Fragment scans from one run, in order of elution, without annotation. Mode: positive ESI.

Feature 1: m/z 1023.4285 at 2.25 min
143.0697 (100.0)
145.0468 (14.1)
185.0794 (38.6)
186.0814 (11.5)
203.0896 (72.9)
221.1012 (56.3)
222.1109 (15.8)
279.1461 (19.2)
291.0456 (12.7)
383.1533 (29.3)
441.1868 (17.2)
603.2396 (16.3)
765.3000 (14.6)
961.8786 (13.5)

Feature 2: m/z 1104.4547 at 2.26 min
117.0532 (15.0)
143.0680 (94.7)
163.0530 (13.9)
185.0785 (42.7)
203.0912 (84.2)
221.0999 (100.0)
222.1015 (14.1)
279.1428 (18.0)
325.1095 (25.2)
383.1585 (55.1)
441.2024 (57.9)
442.1991 (18.0)
545.2073 (22.2)
774.8458 (15.5)

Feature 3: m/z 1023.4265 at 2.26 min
86.0299 (9.6)
97.0263 (8.9)
98.0273 (10.5)
103.0364 (9.1)
113.0582 (11.9)
143.0683 (100.0)
145.0467 (18.5)
185.0812 (13.6)
203.0926 (41.8)
221.0995 (50.2)
279.1428 (16.3)
383.1523 (30.9)
441.1948 (22.5)
651.7623 (8.6)

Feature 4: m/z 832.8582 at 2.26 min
113.0588 (20.8)
127.0362 (17.5)
143.0689 (100.0)
144.0717 (19.5)
145.0487 (26.0)
161.0785 (20.3)
185.0778 (37.7)
203.0898 (66.0)
204.0917 (22.3)
221.0974 (43.5)
243.1152 (19.3)
279.1451 (54.5)
383.1630 (18.8)
441.1942 (33.5)

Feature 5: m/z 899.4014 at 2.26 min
97.0262 (18.2)
143.0671 (100.0)
161.0813 (16.0)
185.0778 (62.2)
186.0850 (16.5)
203.0908 (23.5)
221.1038 (26.6)
243.1194 (28.3)
261.1346 (28.6)
279.1423 (87.4)
280.1436 (13.7)
281.1469 (21.9)
337.1909 (20.4)
383.1493 (22.1)

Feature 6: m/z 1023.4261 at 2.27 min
85.0254 (12.0)
97.0251 (9.8)
143.0677 (100.0)
155.0659 (13.4)
185.0803 (33.8)
203.0930 (74.6)
221.0996 (61.5)
222.1065 (16.0)
279.1416 (46.9)
325.1159 (10.8)
383.1573 (52.2)
441.1961 (38.0)
545.2090 (12.2)
603.2588 (15.1)

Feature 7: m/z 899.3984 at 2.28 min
117.0916 (13.9)
127.0738 (7.4)
143.0681 (100.0)
161.0777 (34.7)
185.0780 (23.9)
203.0892 (22.5)
221.0966 (17.9)
243.1223 (11.2)
279.1428 (36.0)
280.1453 (10.5)
337.1854 (8.2)
383.1445 (6.9)
441.1926 (15.1)
499.2451 (15.1)

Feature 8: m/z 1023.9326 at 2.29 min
143.0678 (100.0)
161.0831 (16.0)
167.0657 (18.0)
185.0829 (30.7)
203.0886 (57.2)
221.1002 (62.3)
279.1414 (88.4)
383.1546 (42.3)
384.1598 (17.8)
441.1982 (61.6)
545.2022 (13.8)
603.2473 (22.1)
661.2913 (20.4)
765.3096 (12.9)

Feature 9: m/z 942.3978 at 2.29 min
97.0275 (20.3)
143.0689 (100.0)
145.0468 (33.3)
155.0713 (13.0)
161.0821 (16.8)
185.0797 (33.3)
203.0886 (54.3)
221.0992 (84.8)
243.1133 (15.6)
383.1655 (14.3)
441.1921 (54.9)
545.1978 (25.4)
603.2490 (15.2)
661.3162 (12.7)

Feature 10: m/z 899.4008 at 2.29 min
143.0679 (77.2)
144.0702 (12.5)
151.0715 (8.1)
185.0804 (19.5)
201.1153 (7.9)
203.0897 (28.3)
221.1017 (42.1)
243.1255 (15.6)
261.1329 (13.6)
279.1410 (100.0)
319.1761 (8.3)
337.1771 (12.1)
441.1927 (12.9)
499.2377 (13.8)

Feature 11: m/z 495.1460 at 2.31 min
133.0993 (3.5)
140.0792 (3.9)
168.0582 (3.8)
244.0770 (4.4)
247.1078 (3.5)
265.0667 (3.8)
301.1097 (4.7)
375.1899 (5.9)
391.0767 (4.5)
429.2458 (4.5)
493.1266 (5.5)
493.1700 (5.5)
493.2266 (3.7)
495.1500 (100.0)

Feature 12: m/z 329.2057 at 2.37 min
89.0573 (90.2)
90.0599 (5.4)
133.0832 (100.0)
134.0878 (11.4)
177.1105 (45.5)
178.1152 (6.5)
221.1389 (6.5)
239.1465 (5.9)
283.1755 (9.2)
327.1994 (98.3)
329.2058 (4.2)

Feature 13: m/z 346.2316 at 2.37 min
89.0575 (36.9)
133.0836 (44.1)
177.1108 (16.2)
327.1999 (100.0)
328.2032 (31.3)
329.2046 (5.3)
344.2283 (7.1)

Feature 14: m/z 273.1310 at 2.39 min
123.1157 (3.4)
133.0981 (4.1)
156.0388 (4.7)
166.1224 (4.1)
187.0375 (4.9)
198.0870 (3.7)
199.1317 (5.1)
220.1204 (5.4)
226.0372 (4.9)
248.0915 (5.3)
255.0886 (3.2)
255.1670 (3.6)
264.7153 (2.7)
273.1292 (100.0)

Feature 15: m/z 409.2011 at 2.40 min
137.0941 (4.3)
163.0231 (4.1)
204.0628 (4.0)
207.0488 (5.4)
233.0667 (7.0)
269.1219 (4.1)
365.1548 (12.5)
368.4550 (4.0)
391.1940 (49.5)
392.1868 (3.9)
393.1972 (5.1)
407.0322 (4.0)
407.1905 (15.2)
409.2063 (100.0)

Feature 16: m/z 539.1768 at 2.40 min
169.9932 (6.3)
190.0892 (7.2)
218.1264 (6.7)
259.0968 (7.2)
278.1051 (10.4)
297.1448 (6.7)
303.9548 (6.5)
362.0880 (9.0)
375.0556 (6.3)
391.2001 (9.0)
419.2287 (13.3)
486.8352 (7.0)
537.1932 (13.1)
539.1752 (100.0)

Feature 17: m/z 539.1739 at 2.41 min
140.0687 (6.0)
143.0667 (6.3)
220.0921 (6.2)
257.1104 (5.8)
283.1093 (5.5)
419.2226 (6.3)
428.6595 (6.2)
433.2165 (5.8)
437.9880 (5.3)
439.2428 (5.3)
470.3916 (5.5)
521.0497 (7.3)
537.1687 (5.5)
539.1746 (100.0)

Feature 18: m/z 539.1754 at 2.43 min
124.0737 (4.2)
214.1235 (4.0)
270.9667 (4.0)
310.0414 (4.7)
337.0018 (4.2)
419.2230 (20.3)
419.4944 (3.5)
420.2300 (5.1)
438.3045 (4.6)
460.2307 (4.9)
487.5744 (4.1)
493.1332 (4.0)
536.2134 (3.5)
539.1749 (100.0)

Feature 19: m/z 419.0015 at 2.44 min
130.0475 (10.3)
151.0087 (14.2)
183.9909 (12.6)
189.1425 (15.6)
200.1448 (10.3)
201.9892 (12.9)
220.0022 (13.2)
221.1029 (11.3)
248.9381 (13.6)
304.2009 (10.3)
339.0394 (12.2)
369.0876 (10.3)
401.1538 (10.6)
418.9984 (100.0)

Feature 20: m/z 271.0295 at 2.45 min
92.0468 (9.4)
108.0423 (13.5)
116.0263 (6.8)
156.0088 (100.0)
157.0129 (14.6)
193.1203 (5.6)
202.0875 (5.6)
215.1443 (5.0)
233.1559 (4.9)
251.1594 (4.5)
271.0313 (68.8)

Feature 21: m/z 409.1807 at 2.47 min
407.1875 (100.0)
409.1819 (79.1)

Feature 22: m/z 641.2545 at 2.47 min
89.0583 (15.7)
133.0847 (20.0)
156.0088 (8.6)
177.1096 (12.5)
271.0291 (10.8)
371.2269 (100.0)
372.2289 (20.9)

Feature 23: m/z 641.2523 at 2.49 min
89.0575 (16.1)
133.0828 (19.0)
156.0083 (9.3)
177.1091 (7.8)
271.0301 (12.1)
371.2260 (100.0)
372.2292 (19.9)

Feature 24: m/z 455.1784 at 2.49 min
207.0527 (7.9)
233.0733 (8.1)
251.0811 (11.7)
277.0955 (13.7)
321.1213 (10.4)
365.1420 (7.5)
409.1737 (100.0)
410.1753 (19.4)
435.2181 (16.4)
453.2279 (30.5)

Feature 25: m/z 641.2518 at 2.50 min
89.0571 (17.2)
133.0830 (18.1)
156.0096 (10.8)
177.1084 (5.4)
271.0306 (8.5)
371.2255 (100.0)
372.2289 (24.4)

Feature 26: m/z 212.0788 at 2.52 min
104.0769 (5.0)
126.0418 (9.9)
139.0509 (14.6)
146.0387 (14.0)
148.0528 (7.0)
152.0540 (8.7)
160.0458 (7.0)
161.0639 (20.1)
163.0266 (5.9)
172.0588 (6.7)
174.0734 (9.8)
180.1196 (5.0)
183.0777 (28.5)
212.0782 (100.0)

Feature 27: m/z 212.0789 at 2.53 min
84.9563 (5.7)
122.0385 (7.1)
126.0386 (5.8)
133.0329 (6.4)
155.0469 (7.1)
161.0600 (26.7)
165.1061 (5.8)
165.1530 (8.5)
174.0730 (6.2)
183.0724 (14.8)
190.0645 (6.0)
195.1202 (10.4)
202.0939 (5.8)
212.0766 (100.0)

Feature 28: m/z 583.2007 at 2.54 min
191.0881 (7.7)
212.1280 (9.7)
388.1390 (9.4)
427.1205 (8.2)
438.0526 (7.9)
463.2489 (33.4)
481.2682 (9.9)
482.2669 (8.4)
494.1890 (12.4)
501.1954 (8.4)
563.2700 (7.9)
567.2649 (18.1)
581.2383 (7.9)
583.1999 (100.0)

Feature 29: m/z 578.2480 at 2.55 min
87.1056 (8.9)
138.0622 (7.6)
281.1326 (9.3)
333.1454 (7.6)
350.9464 (10.6)
391.1398 (8.2)
402.1347 (8.9)
423.0239 (9.5)
460.1669 (8.0)
461.2291 (7.3)
481.2619 (100.0)
482.2644 (30.9)
483.2702 (14.3)
576.2708 (7.8)

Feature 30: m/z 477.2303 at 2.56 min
87.0417 (5.5)
175.1428 (5.4)
177.1107 (10.3)
204.1138 (5.4)
263.1452 (4.9)
264.9523 (5.1)
359.1804 (5.1)
380.0825 (5.2)
397.2697 (8.2)
456.2072 (5.5)
463.2567 (5.2)
475.1551 (7.8)
475.2605 (6.0)
477.2333 (100.0)

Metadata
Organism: Homo sapiens
MS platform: maXis
Study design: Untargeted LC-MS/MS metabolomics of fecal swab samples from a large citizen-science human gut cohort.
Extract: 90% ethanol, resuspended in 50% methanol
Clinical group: unhealthy (not otherwise specified)
Material: feces
Data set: AmericanGut3K dataset
Repository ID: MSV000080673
